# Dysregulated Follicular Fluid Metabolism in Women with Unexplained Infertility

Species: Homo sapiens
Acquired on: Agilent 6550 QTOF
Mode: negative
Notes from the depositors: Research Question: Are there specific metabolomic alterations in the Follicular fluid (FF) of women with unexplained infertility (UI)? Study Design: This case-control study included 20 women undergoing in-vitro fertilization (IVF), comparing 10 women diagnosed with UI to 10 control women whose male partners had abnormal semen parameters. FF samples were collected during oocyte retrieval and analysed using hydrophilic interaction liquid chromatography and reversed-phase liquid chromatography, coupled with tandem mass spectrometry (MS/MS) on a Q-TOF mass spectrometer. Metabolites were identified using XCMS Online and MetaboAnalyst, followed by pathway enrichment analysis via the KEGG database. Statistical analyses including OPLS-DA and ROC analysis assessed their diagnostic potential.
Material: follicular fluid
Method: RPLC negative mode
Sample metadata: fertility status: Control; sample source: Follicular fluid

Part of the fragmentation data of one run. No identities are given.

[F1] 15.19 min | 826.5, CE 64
168.0; 8 / 168.0; 37 / 224.1; 11 / 255.2; 100 / 256.2; 19 / 279.2; 88 / 280.2; 14 / 281.2; 10 / 281.2; 25 / 282.2; 6 / 283.2; 7 / 283.3; 12 / 303.2; 46 / 304.2; 5 / 305.2; 13 / 305.2; 54 / 306.2; 9 / 307.3; 8

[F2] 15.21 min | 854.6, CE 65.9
134.0; 5 / 153.0; 12 / 168.0; 100 / 224.1; 8 / 231.1; 5 / 255.2; 17 / 259.2; 5 / 279.2; 7 / 280.2; 5 / 281.2; 12 / 283.3; 65 / 284.3; 14 / 285.3; 5 / 303.2; 37 / 304.2; 7 / 304.2; 6 / 305.2; 35 / 307.3; 5

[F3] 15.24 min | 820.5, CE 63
138.0; 3 / 168.0; 53 / 169.0; 3 / 224.0; 3 / 224.1; 9 / 255.2; 9 / 279.2; 100 / 280.2; 4 / 280.2; 21 / 281.2; 3 / 281.2; 27 / 282.2; 3 / 283.3; 40 / 284.2; 5 / 284.3; 4 / 305.2; 8 / 306.2; 4 / 307.3; 6

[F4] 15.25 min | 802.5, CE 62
168.0; 22 / 193.0; 3 / 224.1; 8 / 243.0; 3 / 255.2; 73 / 256.2; 10 / 257.2; 5 / 279.2; 100 / 280.2; 19 / 281.2; 57 / 282.2; 12 / 303.2; 3 / 303.2; 6 / 304.2; 3 / 365.0; 3 / 420.0; 3 / 459.0; 4 / 598.0; 3

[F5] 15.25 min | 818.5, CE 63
168.0; 38 / 224.1; 6 / 255.2; 22 / 256.2; 5 / 279.2; 100 / 280.2; 13 / 281.2; 21 / 282.2; 5 / 283.3; 33 / 284.3; 4 / 303.2; 5 / 305.2; 23 / 306.2; 5 / 307.3; 4

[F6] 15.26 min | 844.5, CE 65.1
144.9; 3 / 153.0; 3 / 168.0; 100 / 169.0; 3 / 224.1; 7 / 255.2; 5 / 256.2; 3 / 259.2; 8 / 279.2; 5 / 281.2; 9 / 283.3; 63 / 284.3; 18 / 303.2; 28 / 304.2; 9 / 305.2; 45 / 306.2; 11 / 307.2; 4 / 797.6; 3

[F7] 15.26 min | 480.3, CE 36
125.0; 3 / 153.0; 11 / 155.0; 3 / 168.0; 7 / 213.0; 3 / 224.0; 3 / 224.1; 6 / 242.1; 5 / 255.2; 100 / 256.2; 18 / 291.0; 3 / 299.0; 3 / 353.0; 4 / 402.9; 3 / 403.0; 4 / 421.0; 3 / 440.9; 3 / 441.0; 4

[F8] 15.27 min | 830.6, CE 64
153.0; 5 / 168.0; 48 / 169.0; 6 / 224.0; 5 / 224.1; 5 / 241.0; 9 / 255.2; 11 / 255.2; 9 / 279.2; 100 / 280.2; 19 / 281.2; 28 / 283.2; 8 / 283.3; 43 / 284.3; 7 / 303.2; 6 / 305.2; 8 / 307.3; 9 / 527.0; 4

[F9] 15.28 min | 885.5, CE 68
103.0; 16 / 128.9; 10 / 130.9; 5 / 153.0; 45 / 223.0; 5 / 223.0; 9 / 241.0; 47 / 242.0; 5 / 283.3; 100 / 284.2; 5 / 284.3; 38 / 285.3; 5 / 303.2; 27 / 304.2; 5 / 305.2; 7 / 305.2; 13 / 319.0; 5 / 401.0; 5

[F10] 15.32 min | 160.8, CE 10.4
106.4; 3 / 109.0; 3 / 117.0; 6 / 117.8; 6 / 118.0; 11 / 141.0; 14 / 143.0; 12 / 143.0; 23 / 160.8; 100

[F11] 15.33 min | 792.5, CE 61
168.0; 21 / 224.1; 6 / 255.2; 68 / 256.2; 13 / 279.2; 100 / 280.2; 23 / 281.2; 35 / 282.2; 6

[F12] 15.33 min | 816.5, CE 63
153.0; 4 / 168.0; 40 / 224.1; 15 / 255.2; 89 / 256.2; 13 / 260.2; 3 / 279.2; 100 / 280.2; 11 / 281.2; 23 / 282.2; 5 / 283.2; 4 / 283.3; 19 / 303.2; 6 / 303.2; 30 / 304.2; 4 / 304.2; 10 / 305.2; 44 / 306.2; 7

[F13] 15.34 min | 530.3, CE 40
109.3; 2 / 144.9; 2 / 153.0; 5 / 168.0; 5 / 183.0; 3 / 185.0; 2 / 224.1; 11 / 255.2; 100 / 256.2; 23 / 257.2; 2 / 309.0; 2 / 464.9; 2 / 480.3; 2

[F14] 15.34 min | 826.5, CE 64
153.0; 6 / 168.0; 57 / 224.0; 5 / 224.1; 16 / 255.2; 100 / 256.2; 14 / 259.2; 14 / 279.2; 98 / 280.2; 14 / 281.2; 26 / 282.2; 6 / 283.3; 15 / 303.2; 58 / 304.2; 14 / 305.2; 56 / 306.2; 8 / 463.0; 5 / 539.0; 6

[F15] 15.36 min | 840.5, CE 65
153.0; 10 / 168.0; 45 / 171.0; 4 / 205.2; 5 / 224.1; 26 / 241.0; 5 / 255.2; 100 / 256.2; 18 / 279.2; 7 / 279.2; 18 / 281.2; 31 / 283.2; 10 / 283.3; 30 / 303.2; 50 / 305.2; 11 / 327.2; 5 / 329.2; 10 / 331.3; 8

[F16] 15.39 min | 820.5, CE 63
153.0; 3 / 168.0; 50 / 169.0; 5 / 175.4; 2 / 224.0; 2 / 224.1; 7 / 255.2; 7 / 256.2; 3 / 279.2; 100 / 280.2; 21 / 281.2; 24 / 282.2; 4 / 283.3; 40 / 284.3; 11 / 305.2; 8 / 306.2; 3 / 307.3; 5 / 309.3; 3

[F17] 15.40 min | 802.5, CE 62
102.9; 6 / 153.0; 3 / 168.0; 4 / 168.0; 19 / 169.0; 3 / 224.1; 5 / 255.2; 76 / 256.2; 13 / 257.2; 3 / 267.0; 2 / 279.2; 100 / 280.2; 24 / 281.2; 46 / 282.2; 4 / 282.2; 9 / 305.2; 3 / 417.0; 3 / 430.0; 3

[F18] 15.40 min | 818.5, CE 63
153.0; 4 / 168.0; 7 / 168.0; 50 / 169.0; 3 / 224.1; 7 / 255.2; 5 / 255.2; 30 / 256.2; 6 / 279.2; 100 / 280.2; 9 / 281.2; 22 / 282.2; 4 / 283.3; 37 / 284.3; 7 / 303.2; 7 / 305.2; 26 / 306.2; 4 / 307.2; 4

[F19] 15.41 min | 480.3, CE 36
113.0; 3 / 153.0; 4 / 168.0; 3 / 224.1; 13 / 255.2; 100 / 256.2; 12 / 283.2; 3 / 287.0; 3 / 291.0; 4 / 293.0; 3 / 313.0; 4 / 319.0; 4 / 362.9; 3 / 381.0; 4 / 383.0; 3 / 391.0; 3 / 441.0; 4 / 443.0; 3

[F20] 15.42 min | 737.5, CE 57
168.0; 100 / 169.0; 5 / 217.0; 2 / 255.2; 3 / 449.3; 2 / 687.5; 5 / 688.5; 3

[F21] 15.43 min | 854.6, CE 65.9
131.0; 5 / 168.0; 100 / 224.1; 6 / 241.0; 6 / 255.2; 17 / 279.2; 5 / 279.2; 12 / 280.2; 7 / 281.2; 8 / 283.3; 58 / 284.2; 5 / 284.3; 8 / 303.2; 5 / 303.2; 26 / 304.2; 7 / 305.2; 43 / 306.2; 8 / 331.3; 9

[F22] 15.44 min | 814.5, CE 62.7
168.0; 16 / 224.1; 8 / 255.2; 100 / 256.2; 9 / 259.2; 5 / 279.2; 41 / 280.2; 5 / 281.2; 3 / 281.2; 6 / 303.2; 3 / 303.2; 48 / 304.2; 3 / 304.2; 9 / 305.2; 16

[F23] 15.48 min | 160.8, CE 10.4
103.0; 9 / 118.0; 7 / 143.9; 12 / 160.8; 4 / 160.8; 100 / 161.0; 2

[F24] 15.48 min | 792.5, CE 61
168.0; 21 / 169.0; 3 / 224.1; 5 / 255.2; 62 / 256.2; 13 / 279.2; 100 / 280.2; 15 / 281.2; 41 / 282.2; 8 / 283.3; 3

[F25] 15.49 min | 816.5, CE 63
168.0; 36 / 169.0; 5 / 224.0; 4 / 224.1; 9 / 255.2; 93 / 256.2; 20 / 259.2; 3 / 279.2; 100 / 280.2; 4 / 280.2; 11 / 281.2; 24 / 282.2; 4 / 283.3; 14 / 303.2; 30 / 304.2; 7 / 305.2; 5 / 305.2; 51 / 306.2; 7

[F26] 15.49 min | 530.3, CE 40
153.0; 3 / 168.0; 5 / 224.0; 4 / 224.1; 11 / 225.0; 2 / 242.1; 2 / 255.2; 100 / 256.2; 4 / 256.2; 25 / 257.2; 4 / 313.0; 2 / 450.9; 2 / 491.0; 3

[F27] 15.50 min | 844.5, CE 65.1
168.0; 100 / 169.0; 6 / 224.0; 2 / 224.1; 13 / 255.2; 6 / 259.2; 4 / 279.2; 4 / 281.2; 6 / 282.2; 3 / 283.3; 53 / 284.3; 9 / 303.2; 3 / 303.2; 26 / 304.2; 13 / 305.2; 11 / 305.2; 27 / 306.2; 4 / 307.3; 3

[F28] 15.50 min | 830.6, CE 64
135.0; 5 / 153.0; 4 / 168.0; 64 / 169.0; 5 / 224.1; 7 / 241.0; 5 / 255.2; 4 / 269.2; 7 / 279.2; 100 / 280.2; 17 / 281.2; 23 / 282.2; 4 / 283.3; 41 / 284.3; 10 / 303.2; 4 / 305.2; 10 / 307.3; 10 / 783.6; 5

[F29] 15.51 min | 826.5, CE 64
151.1; 5 / 168.0; 48 / 224.1; 13 / 255.2; 65 / 256.2; 15 / 259.2; 8 / 279.2; 100 / 280.2; 13 / 281.2; 20 / 282.3; 4 / 283.3; 23 / 303.2; 34 / 304.2; 6 / 304.2; 12 / 305.2; 5 / 305.2; 53 / 306.2; 5 / 367.0; 6

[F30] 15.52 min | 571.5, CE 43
113.0; 70 / 131.0; 62 / 161.0; 100 / 189.0; 73 / 213.1; 66 / 229.0; 63 / 242.9; 74 / 265.0; 67 / 281.0; 66 / 302.9; 63 / 303.0; 85 / 305.0; 61 / 359.0; 72 / 365.0; 85 / 385.0; 95 / 399.0; 69 / 403.0; 67 / 417.0; 66

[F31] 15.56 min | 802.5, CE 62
103.0; 5 / 117.5; 3 / 168.0; 23 / 188.9; 3 / 224.1; 8 / 255.2; 61 / 256.2; 3 / 256.2; 9 / 256.2; 7 / 279.2; 100 / 280.2; 23 / 281.2; 51 / 282.2; 4 / 282.2; 6 / 303.2; 4 / 305.0; 3 / 432.9; 3 / 519.0; 3

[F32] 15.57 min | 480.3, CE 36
153.0; 5 / 181.0; 4 / 224.1; 10 / 231.0; 5 / 255.2; 100 / 256.2; 6 / 256.2; 30 / 283.2; 6 / 283.3; 4 / 291.0; 4 / 297.0; 5 / 315.0; 4 / 337.1; 4 / 353.0; 4 / 391.0; 4 / 403.0; 6 / 441.0; 4 / 461.0; 4

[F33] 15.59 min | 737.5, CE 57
155.0; 2 / 168.0; 100 / 169.0; 4 / 217.0; 3 / 227.2; 2 / 255.2; 3 / 687.5; 2 / 687.5; 3

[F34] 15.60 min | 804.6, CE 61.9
103.0; 11 / 168.0; 25 / 224.1; 7 / 255.2; 75 / 256.2; 7 / 256.2; 17 / 269.2; 10 / 279.2; 20 / 279.2; 30 / 280.2; 6 / 280.2; 21 / 281.2; 8 / 281.2; 100 / 282.2; 25 / 283.3; 8 / 305.2; 6 / 307.0; 6 / 507.9; 6

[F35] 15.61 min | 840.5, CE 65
153.0; 6 / 161.1; 5 / 163.1; 5 / 168.0; 40 / 224.1; 24 / 224.7; 5 / 255.2; 100 / 256.2; 15 / 279.2; 22 / 281.2; 11 / 281.2; 31 / 283.3; 33 / 303.2; 38 / 304.2; 5 / 305.2; 11 / 327.2; 6 / 329.2; 10 / 415.0; 5

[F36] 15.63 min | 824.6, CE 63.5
168.0; 61 / 224.1; 30 / 255.2; 21 / 255.2; 100 / 256.2; 7 / 256.2; 22 / 259.2; 10 / 279.2; 69 / 280.2; 18 / 281.2; 39 / 282.2; 11 / 283.3; 23 / 285.3; 8 / 303.2; 80 / 304.2; 15 / 305.2; 20 / 305.2; 24 / 439.0; 6

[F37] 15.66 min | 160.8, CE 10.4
137.0; 7 / 143.0; 15 / 143.8; 19 / 160.8; 31 / 160.8; 100

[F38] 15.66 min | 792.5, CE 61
168.0; 10 / 224.1; 10 / 255.2; 66 / 256.2; 11 / 279.2; 100 / 280.2; 19 / 281.2; 45 / 282.2; 4 / 283.3; 2

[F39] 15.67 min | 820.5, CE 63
168.0; 3 / 168.0; 58 / 169.0; 3 / 224.1; 5 / 255.2; 5 / 256.2; 3 / 279.2; 100 / 280.2; 3 / 280.2; 17 / 281.2; 27 / 282.2; 3 / 282.2; 6 / 283.3; 37 / 284.3; 11 / 305.2; 3 / 305.2; 5 / 306.2; 4 / 307.3; 6

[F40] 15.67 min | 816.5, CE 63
153.0; 7 / 168.0; 44 / 205.2; 4 / 224.1; 17 / 255.2; 76 / 256.2; 20 / 259.2; 4 / 259.2; 5 / 279.2; 100 / 280.2; 14 / 281.2; 29 / 282.2; 5 / 283.3; 17 / 303.2; 6 / 303.2; 40 / 304.2; 8 / 305.2; 47 / 306.2; 13

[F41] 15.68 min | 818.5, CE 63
153.0; 3 / 168.0; 50 / 224.1; 10 / 225.0; 2 / 255.2; 24 / 256.2; 3 / 279.2; 100 / 280.2; 2 / 280.2; 17 / 281.2; 16 / 282.2; 3 / 283.3; 30 / 284.3; 7 / 303.2; 5 / 305.2; 6 / 305.2; 22 / 306.2; 4 / 307.3; 6

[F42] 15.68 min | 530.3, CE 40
153.0; 2 / 168.0; 4 / 224.1; 13 / 255.2; 100 / 256.2; 19 / 257.2; 4

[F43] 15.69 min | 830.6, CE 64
162.8; 4 / 168.0; 67 / 223.0; 5 / 224.1; 6 / 255.2; 5 / 256.2; 5 / 279.2; 100 / 280.2; 15 / 281.2; 20 / 282.2; 5 / 283.3; 46 / 284.2; 4 / 284.3; 8 / 303.2; 6 / 303.2; 12 / 305.2; 7 / 307.2; 7 / 331.3; 4

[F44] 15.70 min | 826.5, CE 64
153.0; 7 / 168.0; 74 / 224.1; 16 / 255.2; 100 / 256.2; 17 / 279.2; 93 / 280.2; 8 / 281.2; 6 / 281.2; 30 / 283.2; 6 / 283.3; 17 / 303.2; 10 / 303.2; 39 / 304.2; 8 / 305.2; 8 / 305.2; 65 / 306.2; 6 / 306.2; 7

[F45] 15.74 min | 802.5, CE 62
119.5; 4 / 122.6; 3 / 153.0; 3 / 168.0; 3 / 168.0; 10 / 224.1; 8 / 255.2; 76 / 256.2; 9 / 269.2; 3 / 279.2; 100 / 280.2; 17 / 281.2; 60 / 282.2; 9 / 303.2; 3 / 303.2; 5 / 305.2; 4 / 429.0; 4 / 488.0; 3

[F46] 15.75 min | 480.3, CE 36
153.0; 4 / 168.0; 6 / 183.0; 3 / 223.0; 3 / 224.0; 3 / 224.1; 9 / 243.0; 3 / 255.2; 100 / 256.2; 16 / 291.0; 9 / 297.0; 4 / 315.0; 8 / 319.0; 3 / 333.0; 4 / 353.0; 4 / 357.0; 4 / 363.0; 4 / 375.0; 3

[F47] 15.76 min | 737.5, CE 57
168.0; 100 / 169.0; 5 / 255.2; 2 / 687.5; 2

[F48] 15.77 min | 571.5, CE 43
133.0; 61 / 149.1; 47 / 155.0; 64 / 162.8; 64 / 211.0; 50 / 255.0; 68 / 257.0; 62 / 273.0; 53 / 283.0; 53 / 303.0; 81 / 349.0; 48 / 353.0; 53 / 364.0; 62 / 369.0; 51 / 381.0; 71 / 387.0; 43 / 415.0; 100 / 515.0; 43

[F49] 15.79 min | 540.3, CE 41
121.0; 4 / 125.9; 3 / 153.0; 4 / 168.0; 7 / 169.0; 4 / 224.1; 13 / 242.1; 4 / 255.2; 100 / 256.2; 31 / 257.2; 3 / 265.0; 4 / 273.0; 3 / 367.0; 4 / 395.0; 4 / 403.0; 3 / 423.0; 3 / 434.0; 3 / 435.0; 3

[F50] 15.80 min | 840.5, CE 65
168.0; 57 / 169.0; 6 / 224.0; 7 / 224.1; 20 / 255.2; 100 / 256.2; 8 / 256.2; 14 / 279.2; 30 / 281.2; 29 / 282.2; 7 / 283.2; 8 / 283.3; 28 / 303.2; 57 / 305.2; 8 / 329.2; 7 / 331.3; 6 / 365.0; 6 / 415.0; 6

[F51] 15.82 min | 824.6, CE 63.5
146.9; 6 / 153.0; 6 / 168.0; 55 / 224.1; 12 / 255.2; 100 / 256.2; 16 / 279.2; 49 / 280.2; 9 / 280.2; 17 / 281.2; 11 / 281.2; 39 / 282.2; 16 / 283.3; 23 / 284.3; 5 / 285.2; 6 / 303.2; 62 / 304.2; 13 / 305.2; 21

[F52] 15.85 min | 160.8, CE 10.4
118.0; 42 / 127.9; 47 / 143.9; 24 / 160.8; 64 / 160.8; 100

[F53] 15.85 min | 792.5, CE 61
168.0; 15 / 169.0; 3 / 224.0; 2 / 224.1; 4 / 255.2; 56 / 256.2; 8 / 261.2; 2 / 279.2; 100 / 280.2; 19 / 281.2; 35 / 282.2; 6

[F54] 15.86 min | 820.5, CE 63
122.3; 2 / 168.0; 69 / 169.0; 3 / 224.0; 3 / 224.1; 3 / 255.2; 8 / 256.2; 6 / 279.2; 100 / 280.2; 20 / 281.2; 26 / 282.2; 7 / 283.3; 51 / 284.2; 2 / 284.3; 8 / 305.2; 4 / 307.2; 3 / 307.3; 7 / 377.0; 2

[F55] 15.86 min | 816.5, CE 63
111.3; 3 / 128.9; 3 / 153.0; 3 / 168.0; 38 / 191.1; 2 / 224.1; 13 / 255.2; 100 / 256.2; 14 / 259.2; 4 / 279.2; 86 / 280.2; 13 / 281.2; 23 / 282.2; 3 / 283.3; 19 / 303.2; 32 / 304.2; 7 / 305.2; 50 / 306.2; 9

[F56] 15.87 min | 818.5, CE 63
153.0; 2 / 168.0; 64 / 169.0; 3 / 206.1; 3 / 224.1; 9 / 242.1; 2 / 255.2; 28 / 256.2; 5 / 279.2; 100 / 280.2; 17 / 281.2; 22 / 282.2; 7 / 283.3; 37 / 284.3; 6 / 303.2; 5 / 305.2; 22 / 306.2; 5 / 307.3; 4

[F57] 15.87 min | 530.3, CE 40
153.0; 4 / 168.0; 7 / 224.1; 9 / 255.2; 100 / 256.2; 19 / 257.2; 3 / 305.0; 2 / 335.0; 2

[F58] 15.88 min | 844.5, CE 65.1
168.0; 100 / 177.1; 3 / 224.1; 3 / 255.2; 3 / 255.2; 7 / 256.2; 2 / 259.2; 4 / 279.2; 3 / 279.2; 4 / 281.2; 4 / 283.3; 44 / 284.3; 6 / 303.2; 20 / 304.2; 7 / 305.2; 34 / 306.2; 4 / 307.3; 2 / 331.3; 4

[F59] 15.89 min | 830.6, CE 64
168.0; 70 / 169.0; 6 / 169.0; 5 / 224.1; 7 / 227.2; 4 / 255.2; 10 / 256.2; 4 / 269.2; 4 / 279.2; 100 / 280.2; 8 / 280.2; 20 / 281.2; 16 / 282.2; 8 / 283.3; 41 / 284.3; 12 / 303.2; 8 / 305.2; 6 / 307.3; 8

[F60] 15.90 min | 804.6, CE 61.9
103.0; 5 / 153.0; 8 / 168.0; 29 / 224.1; 9 / 255.2; 63 / 256.2; 15 / 269.2; 9 / 279.2; 49 / 280.2; 15 / 281.2; 100 / 282.2; 6 / 282.2; 36 / 283.3; 12 / 305.2; 7 / 328.9; 5 / 435.0; 6 / 473.0; 5 / 523.0; 5

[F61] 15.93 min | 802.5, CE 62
102.9; 2 / 135.0; 2 / 168.0; 27 / 217.0; 2 / 224.1; 7 / 249.0; 2 / 255.2; 60 / 256.2; 9 / 277.2; 2 / 279.2; 100 / 280.2; 18 / 281.2; 18 / 281.2; 65 / 282.2; 4 / 303.2; 7 / 304.2; 3 / 466.0; 3 / 477.0; 2

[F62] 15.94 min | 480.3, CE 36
168.0; 8 / 179.9; 5 / 197.0; 4 / 224.0; 4 / 224.1; 14 / 243.0; 5 / 255.2; 100 / 256.2; 4 / 256.2; 26 / 266.0; 5 / 273.0; 4 / 281.0; 4 / 291.0; 9 / 307.0; 6 / 319.0; 6 / 333.0; 4 / 393.0; 5 / 401.0; 5

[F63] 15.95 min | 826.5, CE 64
147.0; 6 / 168.0; 69 / 169.0; 6 / 224.1; 10 / 255.2; 93 / 256.2; 21 / 259.2; 9 / 259.2; 8 / 279.2; 100 / 280.2; 11 / 281.2; 32 / 283.2; 7 / 283.3; 20 / 303.2; 39 / 304.2; 6 / 305.2; 55 / 306.2; 12 / 307.3; 9

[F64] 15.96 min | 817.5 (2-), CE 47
168.0; 29 / 224.1; 5 / 255.2; 33 / 256.2; 7 / 279.2; 100 / 280.2; 8 / 281.2; 16 / 283.3; 18 / 303.2; 24 / 304.2; 3 / 304.2; 10 / 305.2; 42 / 306.2; 8 / 769.6; 9 / 770.6; 2

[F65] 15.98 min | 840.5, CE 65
153.0; 9 / 168.0; 52 / 211.0; 7 / 224.1; 18 / 229.2; 9 / 255.2; 100 / 256.2; 7 / 256.2; 13 / 279.2; 25 / 280.2; 9 / 281.2; 31 / 283.3; 33 / 303.2; 43 / 305.2; 13 / 329.2; 6 / 329.2; 10 / 330.2; 7 / 353.0; 6

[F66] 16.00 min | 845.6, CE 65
168.0; 100 / 169.0; 4 / 224.1; 3 / 279.2; 3 / 283.3; 23 / 284.3; 5 / 303.2; 7 / 304.2; 2 / 305.2; 14 / 306.2; 5 / 307.3; 3 / 797.6; 3

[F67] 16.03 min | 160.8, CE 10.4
113.0; 13 / 118.0; 20 / 129.7; 4 / 129.9; 8 / 143.9; 10 / 160.8; 100

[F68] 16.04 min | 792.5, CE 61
168.0; 32 / 224.1; 13 / 255.2; 64 / 256.2; 14 / 279.2; 100 / 280.2; 2 / 280.2; 16 / 280.4; 2 / 281.2; 38 / 282.2; 5

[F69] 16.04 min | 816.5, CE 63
168.0; 56 / 177.1; 3 / 224.1; 12 / 255.2; 100 / 256.2; 3 / 256.2; 14 / 257.2; 3 / 260.2; 3 / 279.2; 98 / 280.2; 6 / 280.2; 10 / 281.2; 26 / 283.3; 13 / 303.2; 25 / 304.2; 4 / 304.2; 3 / 305.2; 52 / 306.2; 10

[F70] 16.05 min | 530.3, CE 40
153.0; 4 / 168.0; 7 / 224.0; 4 / 224.1; 10 / 255.2; 100 / 256.2; 21 / 287.0; 2 / 377.0; 2 / 379.0; 4

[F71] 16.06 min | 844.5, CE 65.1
144.9; 2 / 168.0; 100 / 169.0; 3 / 224.1; 7 / 249.0; 2 / 255.2; 2 / 255.2; 3 / 279.2; 2 / 279.2; 3 / 281.2; 4 / 283.3; 42 / 284.2; 2 / 284.3; 9 / 303.2; 19 / 304.2; 2 / 305.2; 23 / 306.2; 4 / 797.6; 3

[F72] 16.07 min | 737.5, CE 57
168.0; 100 / 255.2; 2 / 255.2; 2 / 329.0; 2 / 687.5; 3

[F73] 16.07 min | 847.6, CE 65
146.9; 2 / 168.0; 100 / 169.0; 8 / 255.2; 3 / 283.3; 7 / 284.3; 4 / 305.2; 5 / 306.2; 3

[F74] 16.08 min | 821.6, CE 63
168.0; 100 / 169.0; 4 / 224.1; 6 / 255.2; 4 / 255.2; 6 / 279.2; 61 / 280.2; 29 / 281.2; 26 / 282.2; 2 / 282.2; 7 / 283.3; 31 / 284.3; 9 / 305.2; 6 / 307.3; 5 / 309.3; 3 / 771.6; 2
